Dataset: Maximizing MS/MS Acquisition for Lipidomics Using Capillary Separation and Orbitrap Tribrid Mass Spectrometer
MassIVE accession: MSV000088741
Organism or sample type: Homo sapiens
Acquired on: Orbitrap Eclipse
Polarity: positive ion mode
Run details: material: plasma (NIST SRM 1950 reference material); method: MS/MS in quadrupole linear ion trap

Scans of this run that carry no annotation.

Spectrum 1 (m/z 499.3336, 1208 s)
331.2490 <1075> 387.2440 <9486> 443.2920 <9999>

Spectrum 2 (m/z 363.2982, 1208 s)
57.0040 <4555> 81.0581 <1103> 94.9881 <751> 102.0110 <485>
109.0301 <574> 123.0691 <1165> 149.0150 <9999> 202.0930 <702>
251.0180 <3866> 306.9690 <1046>

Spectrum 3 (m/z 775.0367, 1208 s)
81.0431 <1575> 268.2440 <1194> 310.1870 <1887> 311.2831 <9999>
383.8030 <1922> 467.8710 <1941> 482.7910 <1448> 509.8281 <3703>
541.8691 <2800> 714.9620 <2239>

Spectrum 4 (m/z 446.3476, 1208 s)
72.9510 <2348> 91.0620 <2593> 99.0701 <7040> 144.9780 <4411>
203.0511 <2534> 204.0080 <2641> 359.0590 <1831> 359.9660 <9999>
369.3510 <2419> 390.2680 <1861>

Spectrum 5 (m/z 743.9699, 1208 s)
401.0621 <2433> 412.7240 <3237> 454.7141 <2568> 490.0740 <4855>
496.7851 <4106> 511.8191 <6762> 533.8290 <2790> 539.0140 <5117>
578.7661 <3581> 621.0200 <9999>

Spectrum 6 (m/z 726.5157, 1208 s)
184.0220 <1699> 368.3401 <9999> 394.4420 <463>

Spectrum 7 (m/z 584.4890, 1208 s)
133.0721 <5638> 165.1280 <2577> 177.0640 <1829> 291.2410 <3628>
315.1910 <9999> 340.3540 <3070> 441.4070 <6080> 443.4731 <2592>
472.3340 <2479> 513.3840 <2032>

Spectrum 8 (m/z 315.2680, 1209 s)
56.9630 <6297> 81.0921 <4196> 91.0971 <6648> 92.0400 <3861>
97.0670 <3310> 139.1581 <9999> 149.0541 <4116> 159.1440 <3390>
185.0750 <4662> 203.1561 <9440>

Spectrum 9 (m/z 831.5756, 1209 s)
184.0410 <7660> 285.0861 <2032> 298.9880 <1859> 299.3361 <1954>
308.2341 <1689> 355.1350 <7836> 413.2961 <9999> 414.3481 <9872>
441.2361 <9101> 442.3221 <7626>

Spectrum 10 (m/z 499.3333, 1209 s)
331.1770 <468> 332.1910 <647> 387.2420 <2522> 388.2220 <7465>
443.3220 <1429> 444.3080 <9999>

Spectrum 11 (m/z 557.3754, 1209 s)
389.1670 <1916> 445.3101 <9999> 482.3921 <1128> 483.3120 <543>
501.3061 <6659>

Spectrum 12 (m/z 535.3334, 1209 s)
133.1101 <842> 367.1511 <1379> 423.2560 <9999> 479.2770 <4306>

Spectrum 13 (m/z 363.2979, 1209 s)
56.9680 <9999> 71.0950 <2585> 88.0571 <5839> 95.0711 <3383>
107.0361 <2883> 148.9540 <9311> 149.9811 <7724> 252.1520 <5873>
254.1430 <2949> 346.2030 <3071>

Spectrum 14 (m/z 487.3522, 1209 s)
97.1120 <434> 157.0750 <964> 319.1860 <1252> 346.2950 <1203>
375.1981 <9999> 431.2440 <5229>

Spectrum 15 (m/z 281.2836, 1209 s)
69.0880 <4203> 72.9641 <4058> 81.1080 <4068> 83.0180 <3568>
91.0270 <4747> 95.1311 <3412> 97.1290 <3329> 109.0161 <2833>
135.0760 <2801> 267.0060 <9999>

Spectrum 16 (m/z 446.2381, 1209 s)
73.0940 <2456> 90.9750 <2192> 99.0051 <9999> 145.0410 <3296>
203.0721 <2345> 204.0960 <1991> 341.9250 <1680> 359.1680 <1953>
360.0001 <9555> 369.3070 <1742>

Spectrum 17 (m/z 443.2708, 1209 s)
149.0350 <624> 167.0350 <550> 221.0741 <1488> 238.9740 <1919>
274.9890 <494> 299.0990 <467> 331.1820 <3278> 387.2570 <9999>

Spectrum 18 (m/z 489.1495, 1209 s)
104.9611 <1418> 119.0080 <469> 123.0790 <900> 321.1241 <1463>
376.1560 <979> 377.2760 <9999> 411.0811 <1318> 418.9280 <936>
433.2791 <3872> 471.5500 <647>

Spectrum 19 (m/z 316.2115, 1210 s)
81.0950 <1789> 95.0420 <1386> 102.0130 <3997> 121.1420 <1918>
123.0590 <2465> 140.0250 <1162> 159.0291 <2068> 176.0930 <1507>
216.0760 <9999> 227.0930 <1475>

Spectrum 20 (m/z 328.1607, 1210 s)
56.9550 <1064> 70.9131 <828> 82.9881 <658> 91.1240 <1761>
98.9890 <1601> 123.0700 <746> 220.9060 <5205> 221.2231 <3493>
224.9840 <2502> 239.0370 <9999>

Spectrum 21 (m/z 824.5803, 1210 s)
80.9870 <619> 184.0101 <9999> 641.6201 <1660> 806.5920 <578>

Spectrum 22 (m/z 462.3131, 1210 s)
73.0041 <1288> 91.1150 <1211> 149.0920 <1062> 277.0750 <8280>
305.1541 <1129> 333.1230 <4150> 341.0260 <2057> 358.9690 <9999>
389.1940 <1931> 429.1071 <3696>

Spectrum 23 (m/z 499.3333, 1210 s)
74.0650 <637> 159.0430 <763> 381.3070 <727> 388.1940 <1695>
389.1930 <4575> 441.3351 <1445> 444.2910 <1568> 445.2751 <9999>

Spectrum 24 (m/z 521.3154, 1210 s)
103.0830 <532> 105.1151 <1529> 184.1390 <9999> 184.9910 <2330>
299.0941 <521> 465.2120 <1100> 503.3630 <2238>

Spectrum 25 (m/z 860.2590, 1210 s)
85.0760 <1727> 95.1160 <1658> 97.0980 <752> 109.0631 <622>
113.0680 <2737> 184.1660 <1014> 239.1600 <1500> 282.2770 <9999>
441.2660 <5170> 442.2270 <4897>

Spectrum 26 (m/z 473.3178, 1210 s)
305.1381 <962> 361.1211 <9999> 417.2031 <5327>

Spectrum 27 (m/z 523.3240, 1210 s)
86.1230 <622> 104.0630 <6928> 105.0770 <1948> 184.0710 <9999>
184.9610 <3378> 365.2131 <703> 381.3230 <827> 403.3260 <653>
463.2910 <4874> 505.3690 <2508>

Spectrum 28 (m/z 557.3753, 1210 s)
369.3831 <627> 390.1850 <1171> 397.3430 <1014> 445.2970 <2915>
446.2650 <9999> 501.3310 <449> 502.4090 <7738>

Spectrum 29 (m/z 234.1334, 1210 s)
54.9360 <2143> 56.9400 <1229> 71.0690 <1011> 89.0290 <1043>
111.0671 <3977> 146.9690 <1097> 155.0401 <5932> 172.9960 <7392>
217.0121 <6762> 234.1360 <9999>

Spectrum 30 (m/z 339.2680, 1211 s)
56.9611 <3257> 68.9581 <3483> 71.0331 <2119> 81.0431 <2041>
83.0360 <2732> 97.1240 <2865> 111.0610 <1588> 233.1240 <1952>
283.1520 <9999> 321.1671 <1751>

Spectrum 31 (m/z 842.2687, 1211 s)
125.0260 <2025> 183.8840 <3027> 184.1860 <1361> 286.2250 <1423>
321.1261 <913> 614.0330 <9999> 614.6520 <850> 628.0480 <937>
670.1871 <1511> 684.3630 <917>

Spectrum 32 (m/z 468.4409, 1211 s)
81.1091 <1268> 89.0901 <1257> 104.1160 <1930> 184.1950 <2300>
283.0710 <957> 311.3660 <2266> 328.3350 <2802> 356.7000 <2022>
368.3581 <9999> 433.3650 <1300>

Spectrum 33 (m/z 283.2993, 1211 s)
54.9670 <1027> 87.9980 <3366> 142.0421 <9999>

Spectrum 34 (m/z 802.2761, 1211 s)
70.9460 <986> 75.0841 <1402> 184.0130 <9999> 252.2230 <3596>
266.2470 <879> 308.1171 <1036> 310.1711 <1900> 413.1981 <1110>
414.2971 <2291> 441.2540 <936>

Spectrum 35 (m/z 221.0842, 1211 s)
56.9900 <642> 73.0040 <3249> 75.0690 <1221> 91.0281 <3159>
93.0280 <1450> 109.0190 <561> 121.0151 <586> 149.0060 <9999>
176.9990 <496> 208.9850 <1404>

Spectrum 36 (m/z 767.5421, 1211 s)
123.1111 <1024> 184.0751 <1070> 340.3410 <9999> 767.5441 <3242>

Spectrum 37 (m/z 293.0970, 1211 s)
56.9260 <2456> 69.0260 <856> 71.0060 <1618> 85.0201 <1117>
95.0891 <1037> 100.9560 <3784> 121.0420 <889> 123.0680 <6171>
148.9751 <9999> 237.0880 <1188>

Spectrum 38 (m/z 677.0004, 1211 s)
81.0140 <3364> 95.0831 <3176> 199.2090 <3818> 356.7940 <3506>
399.7500 <3469> 426.8191 <8461> 468.9101 <6796> 510.9870 <5258>
525.9080 <5205> 552.9681 <9999>

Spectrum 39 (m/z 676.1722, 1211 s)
67.0151 <1317> 81.0960 <7631> 95.0031 <7880> 137.1150 <2524>
138.1520 <848> 180.1221 <5190> 198.1470 <9999> 216.1960 <2457>
383.7801 <965> 552.0130 <1074>

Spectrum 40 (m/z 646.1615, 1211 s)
69.0491 <3039> 74.0061 <676> 83.0400 <1741> 142.0921 <1066>
168.1680 <1071> 185.9691 <668> 490.0171 <9999> 534.0541 <4162>
602.2061 <466>

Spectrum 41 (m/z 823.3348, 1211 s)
81.0850 <8920> 83.1050 <3071> 95.1021 <9999> 137.1590 <4394>
180.1480 <3994> 184.0750 <4331> 198.1810 <8007> 489.9440 <5502>
490.3791 <2489> 534.0571 <2457>

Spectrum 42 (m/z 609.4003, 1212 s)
141.0080 <412> 151.0200 <499> 167.0410 <6005> 433.4280 <9999>

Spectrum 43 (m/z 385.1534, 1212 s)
57.0271 <757> 72.9451 <648> 222.9810 <1077> 225.1030 <1535>
225.9700 <830> 226.9821 <2573> 241.0511 <1060> 275.0400 <3137>
301.0500 <1089> 331.1320 <9999>

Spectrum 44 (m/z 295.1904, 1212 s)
56.9590 <482> 72.9861 <2220> 91.0930 <2081> 224.9821 <9999>
227.0161 <1575>

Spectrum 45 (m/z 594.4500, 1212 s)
86.0400 <503> 104.1171 <6762> 123.0431 <459> 183.9471 <9999>
576.4550 <2571>

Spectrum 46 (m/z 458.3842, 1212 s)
88.9980 <839> 109.0910 <1528> 123.1560 <834> 127.0881 <9999>
153.1151 <2376> 181.0051 <2829> 199.0850 <1565> 203.0510 <2353>
315.0430 <1185> 402.1391 <1444>

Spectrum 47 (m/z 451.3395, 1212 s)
70.9520 <2479> 95.1020 <2441> 111.0520 <1702> 123.1590 <1936>
165.0270 <1924> 257.2720 <1791> 339.3870 <1669> 395.3120 <9999>
415.2960 <1649> 433.4070 <6643>

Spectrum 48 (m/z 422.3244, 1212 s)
57.0340 <3306> 71.0770 <6365> 85.0860 <3490> 89.0190 <9999>
109.0930 <6354> 127.0740 <2835> 148.9890 <4340> 217.2410 <3532>
218.1680 <3598> 404.3640 <3155>

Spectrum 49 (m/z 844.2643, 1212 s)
83.0280 <3337> 97.0740 <2291> 184.1290 <9999> 240.1710 <2614>
584.7720 <3220> 589.8820 <8588> 590.1900 <8920> 599.8531 <3466>
658.3680 <2486> 826.2210 <2763>

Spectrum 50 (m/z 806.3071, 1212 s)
81.0631 <9276> 83.0920 <2405> 95.1220 <9999> 137.1630 <2171>
180.1481 <3972> 184.0231 <4091> 198.1351 <6572> 310.2800 <1236>
490.0520 <9106> 534.0280 <1382>

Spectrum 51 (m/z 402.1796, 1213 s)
99.0381 <5693> 149.0160 <3803> 221.1530 <4196> 222.0271 <6064>
225.0051 <9999> 226.1250 <9862> 239.0390 <6879> 240.0311 <7802>
296.0960 <9911> 299.9370 <4509>

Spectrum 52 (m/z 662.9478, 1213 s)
168.1051 <9999> 412.7100 <1772> 413.7320 <2398> 455.7330 <3845>
470.8221 <3918> 497.8460 <4892> 512.7890 <5043> 526.9000 <1704>
539.9890 <7162> 621.8680 <4565>

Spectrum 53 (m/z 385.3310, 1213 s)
71.0691 <1809> 115.0760 <2176> 143.0430 <6210> 149.0470 <1730>
167.0480 <1598> 221.0851 <3872> 225.0771 <9999> 239.0440 <4292>
295.0781 <1533> 298.9800 <2355>

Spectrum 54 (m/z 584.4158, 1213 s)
81.0221 <2142> 89.0680 <1146> 121.0180 <1191> 123.0831 <9999>
133.0941 <2005> 138.0480 <3327> 315.0381 <2785> 340.1190 <1234>
441.3750 <1346> 443.2491 <1164>

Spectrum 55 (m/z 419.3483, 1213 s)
57.0220 <3310> 71.0670 <8031> 85.0461 <5063> 148.9740 <9999>
167.0090 <581> 419.3460 <531>

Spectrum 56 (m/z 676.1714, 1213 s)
81.0650 <2514> 95.0160 <2793> 199.2071 <2964> 356.7460 <4699>
384.8101 <6611> 426.8160 <7846> 468.8800 <6801> 483.8140 <2480>
510.9240 <7050> 553.0460 <9999>

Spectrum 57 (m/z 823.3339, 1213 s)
81.1130 <551> 95.1290 <1382> 96.0100 <430> 184.1241 <9999>
199.0960 <846> 413.0850 <625> 441.3320 <475> 491.0691 <696>
641.5370 <1337> 752.4460 <482>

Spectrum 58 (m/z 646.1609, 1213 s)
69.0731 <3996> 70.0310 <1953> 83.1050 <2614> 142.1520 <1437>
184.0401 <2330> 489.9500 <6689> 490.5320 <3369> 490.9850 <9999>
533.8890 <2027> 534.9841 <3720>

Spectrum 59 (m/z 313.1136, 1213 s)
91.0601 <9999> 149.0161 <4560>

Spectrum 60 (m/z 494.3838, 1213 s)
86.0420 <435> 95.0281 <499> 96.0100 <1695> 104.0230 <2619>
107.0520 <440> 109.1120 <961> 152.1010 <9999> 184.1180 <4111>
228.1380 <8144> 476.3250 <1176>
